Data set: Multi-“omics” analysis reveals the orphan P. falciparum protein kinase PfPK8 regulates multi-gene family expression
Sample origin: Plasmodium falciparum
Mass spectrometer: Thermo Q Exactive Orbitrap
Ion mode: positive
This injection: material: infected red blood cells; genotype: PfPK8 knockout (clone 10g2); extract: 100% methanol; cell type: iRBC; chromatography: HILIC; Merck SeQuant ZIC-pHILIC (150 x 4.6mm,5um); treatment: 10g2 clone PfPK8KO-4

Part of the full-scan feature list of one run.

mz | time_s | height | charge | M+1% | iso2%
480.309 | 466 | 1.4e6 | - | - | -
453.343 | 467 | 3.2e8 | 1 | 27 | 4
679.511 | 467 | 2.7e8 | 1 | 42 | 10
470.370 | 467 | 6.0e7 | 1 | 27 | 5
227.175 | 467 | 3.9e7 | 1 | 12 | -
696.539 | 467 | 2.9e7 | 1 | 43 | 11
453.845 | 467 | 1.5e7 | 1 | 7 | -
469.339 | 467 | 4.3e6 | - | - | -
496.340 | 467 | 2.8e6 | 1 | 29 | -
485.333 | 467 | 2.7e6 | 1 | 32 | -
905.680 | 467 | 2.7e6 | 1 | 53 | -
598.416 | 467 | 2.4e6 | 1 | 44 | -
597.433 | 467 | 2.1e6 | - | - | -
329.244 | 467 | 2.1e6 | - | - | -
355.063 | 467 | 1.9e6 | - | - | -
711.501 | 467 | 1.6e6 | - | - | -
454.294 | 467 | 1.6e6 | - | - | -
476.250 | 468 | 1.8e7 | 1 | 27 | 5
530.282 | 468 | 1.2e7 | 1 | 27 | 6
371.265 | 468 | 7.2e6 | 1 | 13 | -
242.284 | 468 | 4.8e6 | 1 | 18 | -
247.166 | 468 | 3.9e6 | - | - | -
231.170 | 468 | 2.6e6 | - | - | -
412.796 | 468 | 2.2e6 | - | - | -
272.197 | 468 | 2.2e6 | - | - | -
203.139 | 468 | 2.1e6 | - | - | -
151.096 | 468 | 1.7e6 | - | - | -
348.257 | 468 | 1.6e6 | 2 | 52 | -
229.155 | 468 | 1.5e6 | - | - | -
356.255 | 468 | 1.5e6 | 2 | 22 | -
340.259 | 469 | 1.7e8 | 2 | 40 | -
332.331 | 469 | 1.1e7 | 1 | 29 | -
298.097 | 469 | 7.9e6 | 1 | 8 | -
304.300 | 469 | 3.6e6 | 1 | 24 | -
302.306 | 469 | 3.1e6 | 1 | 24 | -
123.055 | 469 | 2.8e6 | - | - | -
372.249 | 469 | 2.6e6 | - | - | -
520.241 | 469 | 2.1e6 | 1 | 26 | -
189.123 | 469 | 2.1e6 | - | - | -
299.221 | 469 | 1.9e6 | - | - | -
636.338 | 469 | 1.7e6 | 1 | 37 | -
412.305 | 469 | 1.5e6 | - | - | -
239.139 | 469 | 1.5e6 | - | - | -
526.375 | 469 | 1.4e6 | 2 | 58 | -
298.310 | 469 | 1.3e6 | - | - | -
276.728 | 470 | 3.3e6 | 2 | 34 | -
331.254 | 470 | 1.5e6 | - | - | -
762.598 | 477 | 2.5e6 | - | - | -
789.617 | 477 | 1.8e6 | - | - | -
747.573 | 479 | 2.2e6 | - | - | -
219.134 | 487 | 1.8e6 | - | - | -
269.161 | 487 | 1.4e6 | - | - | -
170.081 | 492 | 1.9e6 | 1 | 11 | -
145.097 | 509 | 1.4e6 | - | - | -
302.150 | 515 | 3.6e6 | 1 | 17 | -
128.071 | 515 | 1.3e6 | 1 | 10 | -
215.139 | 525 | 2.1e6 | 1 | 12 | -
277.062 | 532 | 1.5e6 | - | - | -
343.161 | 539 | 1.4e6 | - | - | -
222.116 | 551 | 2.7e7 | 1 | 9 | 4
460.215 | 551 | 1.2e7 | 1 | 23 | 11
615.404 | 551 | 7.7e6 | 1 | 36 | -
698.313 | 552 | 1.8e6 | 1 | 36 | 21
239.138 | 569 | 3.0e6 | - | - | -
239.065 | 570 | 1.5e6 | - | - | -
414.234 | 570 | 1.4e6 | - | - | -
239.131 | 571 | 7.7e6 | 1 | 8 | -
239.085 | 571 | 4.9e6 | - | - | -
239.073 | 571 | 3.1e6 | - | - | -
477.277 | 571 | 1.6e6 | - | - | -
239.079 | 579 | 8.8e6 | 1 | 7 | -
477.132 | 579 | 1.9e6 | - | - | -
239.132 | 583 | 6.2e6 | 1 | 9 | -
373.233 | 585 | 3.6e6 | - | - | -
343.198 | 585 | 3.0e6 | 1 | 21 | -
239.065 | 585 | 2.3e6 | - | - | -
581.297 | 585 | 1.4e6 | - | - | -
239.138 | 587 | 4.3e6 | - | - | -
239.131 | 596 | 6.6e6 | - | - | -
239.073 | 596 | 4.4e6 | - | - | -
130.050 | 597 | 4.3e6 | - | - | -
239.080 | 602 | 9.7e6 | 1 | 7 | 3
417.198 | 603 | 1.4e7 | 1 | 20 | 4
655.297 | 603 | 5.4e6 | 1 | 35 | 12
270.315 | 603 | 4.3e6 | 1 | 18 | -
508.415 | 603 | 1.9e6 | - | - | -
137.046 | 609 | 3.3e7 | 1 | 6 | -
375.144 | 610 | 1.8e6 | - | - | -
239.131 | 611 | 7.2e6 | - | - | -
166.086 | 614 | 1.1e7 | 1 | 10 | -
404.185 | 614 | 9.3e6 | 1 | 22 | 5
120.081 | 614 | 1.7e6 | - | - | -
975.384 | 617 | 1.5e6 | - | - | -
239.085 | 618 | 8.0e6 | - | - | -
239.072 | 625 | 6.6e6 | - | - | -
239.131 | 626 | 1.2e7 | 1 | 8 | -
477.277 | 626 | 3.3e6 | 1 | 17 | -
834.855 | 626 | 1.8e6 | - | - | -
477.113 | 626 | 1.7e6 | - | - | -
242.105 | 628 | 3.1e6 | - | - | -
1072.952 | 628 | 1.4e6 | 2 | 94 | -
239.152 | 628 | 1.4e6 | - | - | -
239.105 | 630 | 8.5e8 | 1 | 9 | -
477.205 | 630 | 3.4e8 | 1 | 21 | 10
715.303 | 630 | 3.7e7 | 1 | 31 | 20
835.353 | 630 | 1.8e6 | - | - | -
99.092 | 630 | 1.7e6 | - | - | -
953.403 | 632 | 9.5e6 | 1 | 56 | 32
953.904 | 632 | 2.3e6 | 1 | 67 | -
1191.499 | 632 | 1.7e6 | - | - | -
425.207 | 632 | 1.7e6 | - | - | -
239.080 | 632 | 1.2e7 | 1 | 7 | -
239.138 | 632 | 8.7e6 | - | - | -
477.297 | 632 | 2.3e6 | - | - | -
1072.452 | 632 | 1.4e6 | - | - | -
477.147 | 633 | 2.5e6 | - | - | -
241.111 | 634 | 6.2e6 | - | - | -
241.101 | 635 | 3.5e7 | - | - | -
450.194 | 635 | 2.1e6 | - | - | -
239.132 | 636 | 1.1e7 | 1 | 7 | -
239.072 | 636 | 4.0e6 | - | - | -
239.065 | 636 | 2.9e6 | - | - | -
477.279 | 636 | 2.8e6 | 1 | 16 | -
834.353 | 636 | 2.3e6 | - | - | -
737.285 | 642 | 2.6e6 | 1 | 40 | 21
342.169 | 643 | 1.5e6 | 1 | 20 | -
499.187 | 644 | 2.7e6 | 1 | 23 | 10
370.201 | 645 | 1.4e7 | 1 | 17 | 4
261.088 | 646 | 3.2e6 | 1 | 9 | -
277.062 | 646 | 1.5e6 | 1 | 12 | 14
86.096 | 649 | 1.7e6 | - | - | -
261.144 | 649 | 1.4e6 | - | - | -
132.102 | 652 | 4.3e7 | 1 | 6 | -
318.166 | 652 | 2.7e6 | - | - | -
269.088 | 652 | 1.4e6 | 1 | 14 | -
384.188 | 657 | 1.6e7 | 1 | 18 | 3
440.250 | 657 | 8.5e6 | 1 | 23 | -
162.076 | 663 | 1.4e6 | - | - | -
334.161 | 672 | 1.8e6 | 1 | 16 | -
86.096 | 676 | 1.5e6 | 1 | 8 | -
132.102 | 677 | 2.7e7 | 1 | 7 | -
212.095 | 677 | 1.6e7 | - | - | -
187.108 | 684 | 5.6e7 | 1 | 9 | 1
337.679 | 684 | 1.7e6 | 2 | 42 | -
230.248 | 684 | 1.5e6 | 1 | 17 | -
217.118 | 688 | 2.7e7 | 1 | 10 | -
150.058 | 693 | 1.2e7 | 1 | 4 | 5
205.097 | 695 | 8.8e6 | 1 | 14 | -
188.071 | 696 | 3.2e6 | 1 | 11 | -
244.093 | 710 | 3.5e6 | 1 | 10 | 2
213.098 | 714 | 1.2e7 | 1 | 8 | -
227.114 | 714 | 5.1e6 | - | - | -
253.130 | 726 | 3.7e6 | 1 | 11 | -
152.057 | 735 | 1.0e7 | 1 | 5 | -
149.023 | 735 | 1.5e6 | - | - | -
130.086 | 741 | 4.7e7 | 1 | 7 | -
247.058 | 745 | 2.7e6 | 1 | 8 | -
255.101 | 747 | 5.7e6 | 1 | 10 | 4
118.086 | 748 | 4.3e7 | 1 | 6 | -
332.075 | 755 | 2.1e6 | 1 | 12 | -
713.067 | 762 | 3.2e6 | - | - | -
711.070 | 762 | 2.7e6 | 1 | 17 | -
715.064 | 762 | 2.7e6 | 1 | 11 | 57
116.071 | 765 | 7.7e7 | 1 | 6 | -
327.130 | 769 | 1.1e7 | 1 | 14 | 2
348.070 | 770 | 1.6e6 | 1 | 12 | -
378.151 | 772 | 1.8e6 | 1 | 16 | 3
182.081 | 772 | 3.0e7 | 1 | 11 | 1
165.055 | 772 | 3.0e6 | 1 | 8 | -
136.076 | 772 | 1.7e6 | 1 | 10 | -
230.114 | 788 | 2.2e7 | 1 | 11 | 1
166.053 | 800 | 5.8e6 | 1 | 6 | 5
233.113 | 802 | 2.1e6 | 1 | 11 | -
213.098 | 807 | 3.1e6 | 1 | 8 | -
247.093 | 812 | 1.5e6 | 1 | 11 | -
695.133 | 814 | 2.5e6 | 1 | 27 | 7
348.070 | 815 | 5.5e7 | 1 | 12 | 2
385.129 | 815 | 1.9e7 | 1 | 16 | 4
136.062 | 815 | 1.4e6 | 1 | 7 | -
489.267 | 816 | 1.9e6 | - | - | -
370.053 | 816 | 1.8e6 | - | - | -
277.103 | 820 | 3.3e6 | 1 | 12 | 1
246.181 | 825 | 6.5e6 | - | - | -
251.070 | 834 | 4.7e6 | 1 | 8 | 6
244.202 | 834 | 1.5e6 | - | - | -
263.087 | 835 | 7.4e6 | 1 | 8 | 2
170.058 | 835 | 2.3e6 | - | - | -
524.058 | 840 | 1.8e6 | 1 | 19 | -
332.562 | 841 | 7.2e7 | 2 | 27 | -
664.116 | 841 | 5.7e7 | 1 | 26 | 6
542.068 | 841 | 7.7e6 | 1 | 20 | 6
123.055 | 841 | 2.9e6 | - | - | -
428.035 | 841 | 1.6e6 | - | - | -
308.062 | 842 | 3.3e6 | - | - | -
308.129 | 842 | 3.0e6 | 1 | 12 | -
971.201 | 844 | 3.5e6 | 1 | 50 | 21
490.250 | 844 | 2.1e6 | 1 | 37 | -
308.091 | 845 | 3.1e8 | 1 | 12 | 4
308.077 | 847 | 4.2e6 | - | - | -
615.175 | 848 | 9.9e6 | 1 | 32 | 14
